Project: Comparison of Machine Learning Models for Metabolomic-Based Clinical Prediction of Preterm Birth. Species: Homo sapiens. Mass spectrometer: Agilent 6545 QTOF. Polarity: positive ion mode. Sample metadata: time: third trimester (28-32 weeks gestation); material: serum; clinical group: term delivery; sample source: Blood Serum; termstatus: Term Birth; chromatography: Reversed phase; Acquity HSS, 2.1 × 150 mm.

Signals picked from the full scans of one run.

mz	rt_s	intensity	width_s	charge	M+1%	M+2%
134.117	75	6.6e2	3	-	-	-
174.078	75	6.5e2	6	-	-	-
375.009	75	5.7e2	3	-	-	-
373.064	75	5.7e2	2	-	-	-
266.122	75	5.2e2	3	-	-	-
300.198	75	4.9e2	3	-	-	-
269.113	75	4.9e2	3	-	-	-
186.112	76	2.7e3	4	-	-	-
91.054	76	2.5e3	3	-	-	-
191.017	76	2.3e3	3	-	-	-
395.302	76	2.2e3	3	1	21	32
337.062	76	2.1e3	3	-	-	-
218.174	76	1.8e3	4	-	-	-
153.065	76	1.7e3	4	-	-	-
388.229	76	1.5e3	3	-	-	-
176.091	76	1.4e3	3	-	-	-
359.045	76	1.3e3	3	-	-	-
123.116	76	1.3e3	4	-	-	-
190.053	76	1.3e3	4	-	-	-
128.070	76	1.1e3	4	-	-	-
267.058	76	1.1e3	3	-	-	-
219.096	76	1.0e3	3	-	-	-
102.054	76	9.5e2	5	-	-	-
208.154	76	8.4e2	4	-	-	-
293.170	76	7.9e2	2	-	-	-
149.080	76	7.8e2	4	-	-	-
204.159	76	7.8e2	5	-	-	-
348.164	76	7.6e2	2	-	-	-
172.096	76	7.4e2	3	-	-	-
439.328	76	7.4e2	3	-	-	-
152.068	76	7.2e2	6	-	-	-
318.079	76	7.1e2	4	-	-	-
200.100	76	6.5e2	3	-	-	-
285.179	76	6.2e2	4	-	-	-
196.095	76	6.2e2	6	-	-	-
245.075	76	5.9e2	3	-	-	-
170.117	76	5.9e2	4	-	-	-
170.080	76	5.8e2	4	-	-	-
232.117	76	5.8e2	4	-	-	-
230.064	76	4.6e2	5	-	-	-
173.091	76	2.5e3	5	-	-	-
95.049	76	2.5e3	3	-	-	-
312.110	76	2.2e3	3	-	-	-
198.112	76	2.2e3	5	-	-	-
293.242	76	2.2e3	4	1	16	-
203.139	76	2.2e3	4	-	-	-
104.053	76	2.0e3	3	-	-	-
190.107	76	1.9e3	4	-	-	-
216.122	76	1.7e3	3	1	26	-
318.118	76	1.5e3	2	-	-	-
176.128	76	1.5e3	4	-	-	-
204.124	76	1.5e3	4	-	-	-
194.618	76	1.4e3	4	2	25	-
297.180	76	1.1e3	4	1	32	-
254.123	76	1.1e3	2	-	-	-
146.081	76	1.1e3	3	-	-	-
310.148	76	1.1e3	3	-	-	-
328.222	76	1.1e3	4	-	-	-
351.276	76	1.0e3	3	-	-	-
326.122	76	1.0e3	3	-	-	-
160.098	76	9.7e2	4	-	-	-
405.025	76	9.5e2	4	-	-	-
172.169	76	9.0e2	3	-	-	-
214.143	76	8.8e2	5	-	-	-
266.159	76	7.9e2	2	-	-	-
287.650	76	7.8e2	4	-	-	-
124.075	76	7.6e2	6	-	-	-
138.091	76	7.6e2	6	-	-	-
184.057	76	7.5e2	8	-	-	-
467.056	76	7.3e2	4	-	-	-
264.110	76	6.2e2	2	-	-	-
323.195	76	6.0e2	4	-	-	-
339.138	76	6.0e2	3	-	-	-
187.109	76	5.8e2	5	-	-	-
185.165	76	5.7e2	5	-	-	-
227.103	76	5.7e2	4	-	-	-
286.094	76	5.5e2	2	-	-	-
245.151	76	5.5e2	5	-	-	-
114.055	76	5.4e2	3	-	-	-
156.076	76	5.1e2	4	-	-	-
247.129	76	5.0e2	3	-	-	-
200.128	76	4.9e2	4	-	-	-
234.132	76	4.9e2	3	-	-	-
298.093	76	4.6e2	3	-	-	-
231.134	76	4.6e2	3	-	-	-
259.128	76	4.6e2	2	-	-	-
527.072	76	4.5e2	2	-	-	-
110.070	76	4.5e2	6	-	-	-
361.061	76	4.4e2	2	-	-	-
147.043	76	3.0e3	3	-	-	-
299.195	76	2.6e3	4	-	-	-
186.149	76	1.8e3	6	-	-	-
125.071	76	1.4e3	5	-	-	-
214.108	76	1.4e3	3	-	-	-
148.097	76	1.3e3	3	-	-	-
113.033	76	1.3e3	5	-	-	-
166.085	76	1.1e3	9	-	-	-
204.064	76	9.8e2	5	-	-	-
200.164	76	9.5e2	4	-	-	-
84.044	76	9.4e2	4	-	-	-
230.138	76	8.5e2	5	-	-	-
110.059	76	7.9e2	4	-	-	-
226.108	76	6.8e2	4	-	-	-
390.982	76	6.8e2	3	-	-	-
140.142	76	5.8e2	3	-	-	-
188.006	76	5.4e2	2	-	-	-
252.987	76	5.2e2	4	-	-	-
173.042	76	5.1e2	6	-	-	-
188.092	76	4.8e2	5	-	-	-
258.133	76	4.8e2	5	-	-	-
260.043	76	4.6e2	6	-	-	-
220.117	76	4.6e2	3	-	-	-
227.175	76	4.5e2	3	-	-	-
236.998	77	2.3e3	6	-	-	-
228.123	77	1.7e3	4	-	-	-
156.102	77	1.5e3	5	-	-	-
213.123	77	1.5e3	5	-	-	-
303.123	77	1.0e3	4	-	-	-
124.087	77	1.0e3	5	-	-	-
210.112	77	9.5e2	5	-	-	-
337.145	77	9.0e2	6	-	-	-
338.999	77	6.7e2	7	-	-	-
233.099	77	6.6e2	8	-	-	-
206.139	77	5.2e2	3	-	-	-
132.065	77	4.6e2	5	-	-	-
198.148	77	7.8e2	5	-	-	-
124.508	77	7.4e2	7	-	-	-
473.248	77	1.8e3	4	1	24	-
323.027	77	1.2e3	6	-	-	-
172.132	77	6.9e2	4	-	-	-
241.154	78	1.5e3	18	1	17	-
217.067	78	1.4e3	11	-	-	-
143.032	78	1.0e3	8	-	-	-
111.020	78	8.6e2	7	-	-	-
219.017	78	7.6e2	5	-	-	-
292.107	78	6.7e2	6	-	-	-
145.022	78	5.0e2	7	-	-	-
221.033	78	3.1e3	9	-	-	-
150.018	78	2.8e3	7	-	-	-
214.068	78	1.3e3	9	-	-	-
174.992	78	1.2e3	8	-	-	-
243.083	78	9.5e2	9	-	-	-
172.040	78	8.6e2	6	-	-	-
219.084	78	6.6e2	6	-	-	-
188.061	78	5.6e2	7	-	-	-
326.991	78	5.4e2	4	-	-	-
233.982	78	5.0e2	6	-	-	-
117.054	78	4.8e2	6	-	-	-
226.068	78	4.6e2	9	-	-	-
162.018	78	1.2e3	8	-	-	-
139.075	78	6.1e2	7	-	-	-
207.044	78	5.2e2	8	-	-	-
85.510	78	4.8e2	8	-	-	-
110.975	78	4.6e2	7	-	-	-
170.012	79	5.6e2	8	-	-	-
276.216	79	2.9e3	16	-	-	-
193.974	79	6.3e2	5	-	-	-
244.994	79	2.4e3	9	-	-	-
130.526	79	7.8e2	8	-	-	-
261.094	80	1.2e3	10	-	-	-
269.185	80	7.6e2	11	-	-	-
235.997	80	6.2e2	8	-	-	-
357.007	80	5.7e2	7	-	-	-
242.139	80	8.9e2	8	-	-	-
129.102	80	4.7e2	9	-	-	-
337.041	80	1.6e3	12	-	-	-
159.063	81	1.5e3	7	-	-	-
114.025	81	5.5e2	16	-	-	-
197.089	81	5.9e2	8	-	-	-
131.929	82	5.0e2	30	-	-	-
174.123	82	1.1e3	6	-	-	-
112.530	82	1.4e3	16	-	-	-
259.025	83	9.1e2	13	-	-	-
147.031	83	4.9e2	6	-	-	-
81.009	83	5.7e2	14	-	-	-
213.036	83	5.3e2	6	-	-	-
156.036	84	1.4e3	16	-	-	-
215.069	84	9.5e2	5	-	-	-
216.029	84	7.3e2	4	-	-	-
264.119	84	7.3e2	8	-	-	-
104.039	84	6.3e2	19	-	-	-
174.019	84	5.6e2	5	-	-	-
209.059	84	1.1e3	13	-	-	-
238.013	84	8.6e2	15	-	-	-
140.040	84	1.5e3	13	-	-	-
94.018	84	6.2e2	7	-	-	-
233.032	84	4.7e2	13	-	-	-
286.043	84	4.6e2	43	-	-	-
202.060	85	4.9e2	13	-	-	-
217.104	85	1.8e3	6	-	-	-
200.089	85	6.1e2	8	-	-	-
94.504	85	1.8e3	16	-	-	-
176.065	85	4.9e2	6	-	-	-
199.058	86	2.0e3	22	-	-	-
269.054	86	2.0e3	34	-	-	-
260.966	86	5.1e2	10	-	-	-
137.019	87	7.2e2	57	-	-	-
146.973	87	4.6e2	19	-	-	-
379.051	88	5.4e2	4	-	-	-
239.020	88	4.5e2	6	-	-	-
